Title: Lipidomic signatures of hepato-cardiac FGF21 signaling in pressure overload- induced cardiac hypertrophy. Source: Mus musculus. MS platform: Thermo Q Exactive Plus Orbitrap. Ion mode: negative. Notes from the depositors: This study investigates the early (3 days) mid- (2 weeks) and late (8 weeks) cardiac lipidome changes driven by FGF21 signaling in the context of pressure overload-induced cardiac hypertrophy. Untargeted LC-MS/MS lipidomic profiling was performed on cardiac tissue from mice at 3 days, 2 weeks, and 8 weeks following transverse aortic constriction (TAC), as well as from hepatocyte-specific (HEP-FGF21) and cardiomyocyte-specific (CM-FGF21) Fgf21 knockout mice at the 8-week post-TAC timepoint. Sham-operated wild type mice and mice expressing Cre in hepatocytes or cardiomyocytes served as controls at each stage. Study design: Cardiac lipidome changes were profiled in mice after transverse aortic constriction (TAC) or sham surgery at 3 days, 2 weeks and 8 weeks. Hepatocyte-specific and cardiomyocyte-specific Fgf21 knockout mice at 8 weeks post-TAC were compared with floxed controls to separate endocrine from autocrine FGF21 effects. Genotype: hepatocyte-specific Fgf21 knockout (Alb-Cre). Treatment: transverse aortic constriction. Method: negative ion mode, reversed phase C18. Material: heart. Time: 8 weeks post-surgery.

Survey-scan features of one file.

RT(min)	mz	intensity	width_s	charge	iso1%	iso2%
17.08	176.858	2.8e5	6	-	-	-
17.09	230.988	6.1e4	6	-	-	-
17.12	218.877	1.1e5	5	-	-	-
17.13	264.991	6.8e4	200	-	-	-
17.17	182.986	6.7e4	148	-	-	-
17.17	230.988	6.2e4	4	-	-	-
17.20	218.877	9.5e4	3	-	-	-
17.20	206.988	6.2e4	21	-	-	-
17.26	206.972	1.0e5	19	-	-	-
17.27	230.988	6.3e4	7	-	-	-
17.27	451.003	5.9e4	36	-	-	-
17.28	218.877	8.8e4	6	-	-	-
17.30	300.992	9.1e4	10	-	-	-
17.32	569.024	6.2e4	33	-	-	-
17.33	332.856	7.8e4	85	-	-	-
17.33	347.014	6.2e4	37	-	-	-
17.34	231.005	8.1e4	98	-	-	-
17.35	218.877	9.1e4	6	-	-	-
17.35	286.141	6.0e4	129	-	-	-
17.37	261.775	7.7e4	100	-	-	-
17.37	599.035	5.9e4	53	-	-	-
17.38	158.892	2.4e5	15	-	-	-
17.38	397.031	7.1e4	152	-	-	-
17.38	258.110	6.5e4	6	-	-	-
17.38	435.028	6.4e4	92	-	-	-
17.38	230.988	6.0e4	7	-	-	-
17.38	239.014	5.9e4	40	-	-	-
17.39	860.592	1.4e5	94	-	-	-
17.39	258.901	8.7e4	46	-	-	-
17.39	353.005	8.3e4	78	-	-	-
17.41	176.858	2.9e5	19	-	-	-
17.41	160.841	6.3e4	144	-	-	-
17.41	224.998	5.9e4	70	-	-	-
17.42	595.023	6.7e4	106	-	-	-
17.44	218.877	9.7e4	9	-	-	-
17.44	615.047	7.4e4	72	-	-	-
17.45	431.016	6.7e4	46	-	-	-
17.49	230.988	7.3e4	5	-	-	-
17.49	331.023	5.9e4	21	-	-	-
17.52	517.031	7.6e4	70	-	-	-
17.52	483.046	6.6e4	96	-	-	-
17.52	230.988	6.1e4	6	-	-	-
17.52	591.028	6.0e4	32	-	-	-
17.53	245.004	6.9e4	53	-	-	-
17.54	214.993	9.2e4	370	-	-	-
17.54	601.031	6.7e4	142	-	-	-
17.59	218.877	7.4e4	5	-	-	-
17.60	269.002	6.5e4	9	-	-	-
17.61	673.052	6.0e4	27	-	-	-
17.61	276.992	5.9e4	37	-	-	-
17.64	230.988	7.2e4	4	-	-	-
17.67	385.031	6.4e4	5	-	-	-
17.71	150.888	2.1e5	105	-	-	-
17.71	453.019	6.3e4	54	-	-	-
17.73	187.097	6.8e4	34	-	-	-
17.74	158.892	2.4e5	12	-	-	-
17.76	199.850	1.2e5	17	-	-	-
17.76	481.013	7.0e4	108	-	-	-
17.76	675.047	6.9e4	95	-	-	-
17.76	549.038	6.3e4	24	-	-	-
17.76	605.064	5.9e4	14	-	-	-
17.77	315.008	7.7e4	118	-	-	-
17.77	839.620	6.6e4	96	-	-	-
17.77	507.028	6.0e4	59	-	-	-
17.78	257.005	9.5e4	56	-	-	-
17.78	623.054	6.5e4	111	-	-	-
17.79	176.858	3.1e5	33	-	-	-
17.79	212.997	7.6e4	26	-	-	-
17.79	421.012	7.3e4	139	-	-	-
17.79	319.003	7.2e4	199	-	-	-
17.79	224.998	7.2e4	8	-	-	-
17.83	541.051	6.0e4	45	-	-	-
17.83	363.030	5.9e4	4	-	-	-
17.84	445.012	6.9e4	7	-	-	-
17.84	269.002	6.0e4	21	-	-	-
17.84	313.176	5.9e4	20	-	-	-
17.85	180.889	6.8e4	7	-	-	-
17.85	230.988	6.8e4	8	-	-	-
17.85	284.997	6.8e4	67	-	-	-
17.87	222.999	7.6e4	54	-	-	-
17.88	307.003	7.6e4	58	-	-	-
17.88	183.008	6.4e4	14	-	-	-
17.90	230.988	6.3e4	4	-	-	-
17.96	183.008	7.2e4	14	-	-	-
17.96	401.043	6.4e4	25	-	-	-
17.98	204.989	1.0e5	175	-	-	-
17.98	230.103	6.3e4	24	-	-	-
17.98	391.002	6.0e4	140	-	-	-
17.99	230.988	6.6e4	11	-	-	-
18.02	158.892	2.0e5	8	-	-	-
18.02	501.036	7.5e4	169	-	-	-
18.02	449.007	6.7e4	28	-	-	-
18.03	551.034	7.5e4	135	-	-	-
18.05	199.850	9.0e4	7	-	-	-
18.05	843.594	8.9e4	141	1	64	-
18.06	158.892	1.7e5	5	-	-	-
18.06	334.998	6.0e4	15	-	-	-
18.07	193.097	5.9e4	14	-	-	-
18.08	312.168	8.4e4	117	-	-	-
18.08	341.207	6.2e4	15	-	-	-
18.09	176.858	2.9e5	52	-	-	-
18.09	152.885	9.3e4	133	-	-	-
18.09	363.030	6.1e4	11	-	-	-
18.10	569.024	7.8e4	58	-	-	-
18.10	541.031	6.5e4	42	-	-	-
18.12	627.029	6.2e4	73	-	-	-
18.13	162.998	9.3e4	156	-	-	-
18.13	230.988	7.7e4	6	-	-	-
18.14	567.028	6.4e4	56	-	-	-
18.16	313.176	6.7e4	28	-	-	-
18.16	427.021	6.5e4	11	-	-	-
18.17	199.850	7.2e4	5	-	-	-
18.18	429.037	6.4e4	101	-	-	-
18.20	517.031	6.3e4	29	-	-	-
18.23	433.012	8.8e4	158	-	-	-
18.24	231.005	8.4e4	58	-	-	-
18.24	199.850	8.1e4	3	-	-	-
18.25	158.892	1.8e5	24	-	-	-
18.28	353.005	6.2e4	22	-	-	-
18.28	597.019	6.0e4	45	-	-	-
18.29	547.022	7.6e4	69	-	-	-
18.30	410.162	2.3e5	109	-	-	-
18.31	226.994	1.0e5	159	-	-	-
18.31	197.002	9.2e4	62	-	-	-
18.31	212.997	8.1e4	23	-	-	-
18.31	467.034	6.5e4	52	-	-	-
18.31	385.012	6.0e4	35	-	-	-
18.31	271.021	5.9e4	54	-	-	-
18.32	453.018	6.4e4	23	-	-	-
18.32	230.988	6.0e4	13	-	-	-
18.34	339.009	9.8e4	171	-	-	-
18.34	199.850	7.2e4	4	-	-	-
18.35	310.178	7.1e4	8	-	-	-
18.35	307.002	6.5e4	28	-	-	-
18.35	183.009	6.5e4	6	-	-	-
18.35	527.015	6.5e4	9	-	-	-
18.36	369.036	8.0e4	160	-	-	-
18.41	199.850	6.7e4	5	-	-	-
18.41	539.035	6.0e4	44	-	-	-
18.44	382.131	9.4e4	86	-	-	-
18.44	230.988	6.5e4	11	-	-	-
18.45	423.008	7.7e4	144	-	-	-
18.46	483.009	6.3e4	217	-	-	-
18.46	449.007	6.2e4	18	-	-	-
18.47	396.147	1.8e5	99	-	-	-
18.47	159.084	1.1e5	119	-	-	-
18.47	199.850	6.7e4	5	-	-	-
18.47	221.024	6.5e4	138	-	-	-
18.47	295.001	6.2e4	14	-	-	-
18.48	254.006	6.7e4	156	-	-	-
18.48	395.015	6.3e4	17	-	-	-
18.49	214.098	7.1e4	94	-	-	-
18.50	383.016	1.1e5	22	-	-	-
18.50	635.054	5.8e4	25	-	-	-
18.51	424.178	1.2e5	82	-	-	-
18.56	158.892	1.5e5	10	-	-	-
18.56	193.815	6.5e4	27	-	-	-
18.56	449.024	6.0e4	30	-	-	-
18.57	308.998	7.5e4	195	-	-	-
18.58	321.018	6.0e4	23	-	-	-
18.58	335.014	6.0e4	83	-	-	-
18.62	485.025	6.8e4	32	-	-	-
18.62	294.183	5.9e4	37	-	-	-
18.63	567.028	7.4e4	31	-	-	-
18.63	645.328	7.1e4	55	-	-	-
18.63	718.575	6.7e4	46	-	-	-
18.65	309.154	6.5e4	22	-	-	-
18.65	629.062	5.9e4	7	-	-	-
18.66	615.047	5.9e4	33	-	-	-
18.68	746.608	2.4e5	91	1	60	-
18.68	764.608	1.1e5	51	-	-	-
18.68	307.195	7.5e4	36	-	-	-
18.68	300.992	7.2e4	89	-	-	-
18.68	1045.861	6.6e4	44	-	-	-
18.70	327.192	9.5e4	32	-	-	-
18.71	289.012	7.8e4	12	-	-	-
18.71	401.043	6.2e4	39	-	-	-
18.72	659.343	8.7e4	29	-	-	-
18.72	673.359	7.7e4	47	-	-	-
18.72	307.003	7.4e4	46	-	-	-
18.72	435.028	7.0e4	26	-	-	-
18.72	515.052	6.0e4	67	-	-	-
18.72	459.048	5.9e4	6	-	-	-
18.72	341.207	5.9e4	47	-	-	-
18.72	295.138	5.9e4	57	-	-	-
18.73	207.011	2.3e5	53	-	-	-
18.73	224.995	7.0e4	78	-	-	-
18.73	441.253	6.6e4	42	-	-	-
18.73	633.038	6.1e4	87	-	-	-
18.73	659.036	6.1e4	29	-	-	-
18.73	501.036	6.0e4	25	-	-	-
18.74	158.892	1.5e5	15	-	-	-
18.76	297.147	2.9e5	71	1	22	-
18.76	1044.858	8.8e4	76	-	-	-
18.76	533.043	6.6e4	167	-	-	-
18.76	598.517	5.9e4	22	-	-	-
18.77	1025.798	9.6e4	34	-	-	-
18.77	321.211	6.8e4	39	-	-	-
18.77	328.184	6.6e4	40	-	-	-
18.77	641.045	6.4e4	171	-	-	-
18.78	293.180	2.7e5	72	-	-	-
18.78	309.175	2.7e5	98	-	-	-
18.78	208.848	1.3e5	12	-	-	-
18.78	193.097	6.8e4	34	-	-	-
18.78	323.169	6.7e4	102	-	-	-
18.79	353.216	1.2e5	76	-	-	-
18.79	1011.782	6.1e4	24	-	-	-
18.80	327.181	2.5e5	86	-	-	-
18.81	326.184	1.4e5	54	-	-	-
18.81	397.227	1.2e5	52	-	-	-
18.81	299.149	1.1e5	45	-	-	-
18.81	425.259	7.6e4	29	-	-	-
18.81	183.008	6.8e4	18	-	-	-
18.81	411.166	5.9e4	17	-	-	-
18.82	742.633	2.3e5	76	-	-	-
18.83	279.164	3.1e5	71	-	-	-
18.83	381.232	9.9e4	45	-	-	-
18.83	363.009	6.5e4	10	-	-	-
18.85	729.616	3.0e5	29	1	50	-
18.85	353.201	2.5e5	51	-	-	-
18.85	609.558	1.1e5	19	-	-	-
18.85	581.527	9.3e4	21	1	40	-
18.85	473.283	8.6e4	54	-	-	-
18.85	425.110	8.5e4	74	-	-	-
18.85	367.232	7.7e4	35	-	-	-
18.85	651.049	6.3e4	10	-	-	-
18.85	605.044	6.2e4	13	-	-	-
18.86	298.157	3.7e5	103	-	-	-
18.86	763.605	3.6e5	88	-	-	-
18.86	337.206	1.6e5	47	-	-	-
18.86	341.196	1.4e5	53	-	-	-
18.86	743.636	1.2e5	49	-	-	-
18.86	411.095	7.3e4	72	-	-	-
18.86	735.583	7.2e4	34	-	-	-
18.86	230.988	6.7e4	9	-	-	-
18.87	746.614	2.0e5	5	-	-	-
18.87	212.103	1.3e5	48	-	-	-
18.87	341.004	1.1e5	159	-	-	-
18.88	312.168	1.1e5	21	-	-	-
18.88	242.176	7.5e4	33	-	-	-
18.88	609.039	7.5e4	80	-	-	-
18.88	709.648	6.3e4	14	-	-	-
18.88	657.057	6.1e4	31	-	-	-
18.91	1027.868	7.5e4	31	-	-	-
18.92	210.848	1.8e5	7	-	-	-
18.92	275.141	6.2e4	51	-	-	-
18.92	531.010	6.0e4	15	-	-	-
18.93	317.005	7.1e4	12	-	-	-
18.93	643.041	6.1e4	22	-	-	-
18.94	513.019	7.1e4	193	-	-	-
18.95	208.849	9.0e4	4	-	-	-
18.95	181.053	8.8e4	60	-	-	-
18.95	403.022	7.7e4	54	-	-	-
18.95	361.013	7.0e4	17	-	-	-
18.95	409.051	6.7e4	11	-	-	-
18.95	417.017	6.3e4	142	-	-	-
18.95	539.035	6.1e4	18	-	-	-
18.95	631.042	6.0e4	15	-	-	-
18.95	627.029	5.9e4	36	-	-	-
18.95	619.043	5.9e4	12	-	-	-
18.96	243.077	2.6e5	87	-	-	-
18.96	355.020	1.3e5	160	-	-	-
18.96	273.017	1.2e5	30	-	-	-
18.96	305.023	9.6e4	16	-	-	-
18.96	333.019	9.2e4	157	-	-	-
18.96	445.032	9.1e4	19	-	-	-
18.96	230.103	9.0e4	18	-	-	-
18.96	477.038	8.5e4	25	-	-	-
18.96	154.991	8.5e4	97	-	-	-
18.96	509.044	8.5e4	24	-	-	-
18.96	587.036	7.8e4	7	-	-	-
18.96	449.007	7.2e4	26	-	-	-
18.96	459.048	7.0e4	11	-	-	-
18.96	573.057	6.7e4	31	-	-	-
18.96	453.019	6.5e4	23	-	-	-
18.96	493.013	6.4e4	8	-	-	-
18.96	425.026	6.4e4	14	-	-	-
18.96	525.020	6.3e4	12	-	-	-
18.96	417.001	6.3e4	6	-	-	-
18.96	391.025	6.2e4	3	-	-	-
18.96	279.007	5.9e4	43	-	-	-
18.97	299.016	1.5e5	5	-	-	-
18.97	331.023	1.5e5	5	-	-	-
18.97	200.103	1.3e5	9	-	-	-
18.97	395.035	1.3e5	5	-	-	-
18.97	212.997	1.1e5	18	-	-	-
18.97	413.026	1.0e5	12	-	-	-
18.97	334.998	9.8e4	5	-	-	-
18.97	495.029	9.2e4	13	-	-	-
18.97	345.039	8.4e4	4	-	-	-
18.97	463.023	7.9e4	52	-	-	-
18.97	169.007	7.9e4	13	-	-	-
18.97	313.032	7.9e4	6	-	-	-
18.97	545.026	7.8e4	56	-	-	-
18.97	207.004	7.8e4	13	-	-	-
18.97	281.026	7.6e4	5	-	-	-
18.97	491.017	7.6e4	8	-	-	-
18.97	559.041	7.4e4	23	-	-	-
18.97	230.988	7.3e4	10	-	-	-
18.97	523.024	7.3e4	12	-	-	-
18.97	239.014	7.1e4	16	-	-	-
18.97	224.998	7.1e4	13	-	-	-
18.97	300.157	6.9e4	8	-	-	-
18.97	647.053	6.7e4	12	-	-	-
18.97	182.987	6.7e4	33	-	-	-
18.97	367.020	6.5e4	74	-	-	-
18.97	515.015	6.4e4	193	-	-	-
18.97	595.023	6.0e4	43	-	-	-
18.97	473.027	5.9e4	4	-	-	-
18.98	187.941	3.8e5	5	-	-	-
18.98	184.097	3.0e5	8	-	-	-
18.98	267.010	2.3e5	3	-	-	-
18.98	190.086	1.7e5	9	-	-	-
18.98	285.001	1.7e5	4	-	-	-
18.98	349.014	1.7e5	7	-	-	-
18.98	258.110	1.7e5	6	-	-	-
18.98	235.003	1.7e5	3	-	-	-
18.98	381.020	1.7e5	5	-	-	-
18.98	252.994	1.6e5	3	-	-	-
18.98	220.987	1.6e5	3	-	-	-
18.98	317.007	1.5e5	4	-	-	-
18.98	272.126	1.4e5	6	-	-	-
18.98	363.030	1.4e5	6	-	-	-
18.98	229.119	1.2e5	12	-	-	-
18.98	176.997	1.2e5	5	-	-	-
18.98	399.010	1.2e5	7	-	-	-
18.98	192.989	1.2e5	146	-	-	-
18.98	200.997	1.1e5	62	-	-	-
18.98	241.010	1.1e5	41	-	-	-
18.98	367.004	1.1e5	7	-	-	-
18.98	431.017	9.2e4	30	-	-	-
18.98	377.045	9.1e4	13	-	-	-
18.98	173.045	8.8e4	11	-	-	-
18.98	365.025	8.5e4	10	-	-	-
18.98	289.012	8.2e4	14	-	-	-
18.98	194.988	8.1e4	66	-	-	-
18.98	221.004	8.1e4	6	-	-	-
18.98	195.007	8.0e4	7	-	-	-
18.98	541.051	8.0e4	34	-	-	-
18.98	223.019	8.0e4	40	-	-	-
18.98	183.113	7.4e4	9	-	-	-
18.98	152.996	7.4e4	17	-	-	-
18.98	245.004	7.2e4	15	-	-	-
18.98	315.028	6.9e4	14	-	-	-
18.98	174.998	6.8e4	9	-	-	-
18.98	271.021	6.7e4	26	-	-	-
18.98	443.016	6.6e4	9	-	-	-
18.98	163.000	6.5e4	7	-	-	-
18.98	589.032	6.4e4	97	-	-	-
18.98	571.041	6.1e4	52	-	-	-
18.98	243.135	6.0e4	9	-	-	-
18.98	505.034	6.0e4	5	-	-	-
18.98	253.010	5.9e4	11	-	-	-
18.99	170.832	3.0e5	3	-	-	-
18.99	174.076	2.1e5	8	-	-	-
18.99	160.910	1.9e5	3	-	-	-
18.99	158.911	1.9e5	3	-	-	-
18.99	169.876	1.6e5	2	-	-	-
18.99	265.120	1.3e5	9	-	-	-
18.99	286.141	1.3e5	8	-	-	-
18.99	249.019	1.2e5	4	-	-	-
18.99	209.004	1.0e5	14	-	-	-
18.99	173.100	9.3e4	38	-	-	-
18.99	427.041	8.6e4	23	-	-	-
18.99	171.006	7.6e4	14	-	-	-
18.99	457.032	7.4e4	20	-	-	-
18.99	233.129	7.3e4	13	-	-	-
18.99	237.091	7.2e4	3	-	-	-
18.99	153.066	7.1e4	32	-	-	-
18.99	243.099	6.7e4	5	-	-	-
18.99	170.081	6.7e4	6	-	-	-
18.99	203.082	6.4e4	19	-	-	-
18.99	215.013	6.4e4	9	-	-	-
18.99	301.012	6.2e4	48	-	-	-
18.99	207.008	6.2e4	11	-	-	-
18.99	269.005	5.9e4	7	-	-	-
18.99	393.020	5.9e4	7	-	-	-
19.01	168.835	1.9e5	3	-	-	-
19.01	281.162	1.8e5	6	-	-	-
19.01	235.109	1.7e5	25	-	-	-
19.01	206.972	1.7e5	4	-	-	-
19.01	167.877	1.6e5	3	-	-	-
19.01	209.093	1.5e5	11	-	-	-
19.01	188.092	1.4e5	12	-	-	-
19.01	201.087	1.1e5	9	-	-	-
19.01	237.124	9.5e4	10	-	-	-
19.01	224.104	9.0e4	9	-	-	-
19.01	216.087	8.6e4	7	-	-	-
19.01	172.061	8.6e4	9	-	-	-
19.01	221.024	8.5e4	8	-	-	-
19.01	238.120	8.1e4	10	-	-	-
19.01	227.103	7.9e4	9	-	-	-
19.01	228.135	7.9e4	9	-	-	-
19.01	165.066	7.8e4	36	-	-	-
19.01	249.978	7.3e4	3	-	-	-
19.01	215.103	7.1e4	7	-	-	-
19.01	210.124	6.9e4	14	-	-	-
19.01	239.140	6.8e4	6	-	-	-
19.01	205.098	6.4e4	38	-	-	-
19.02	859.589	2.4e5	10	-	-	-
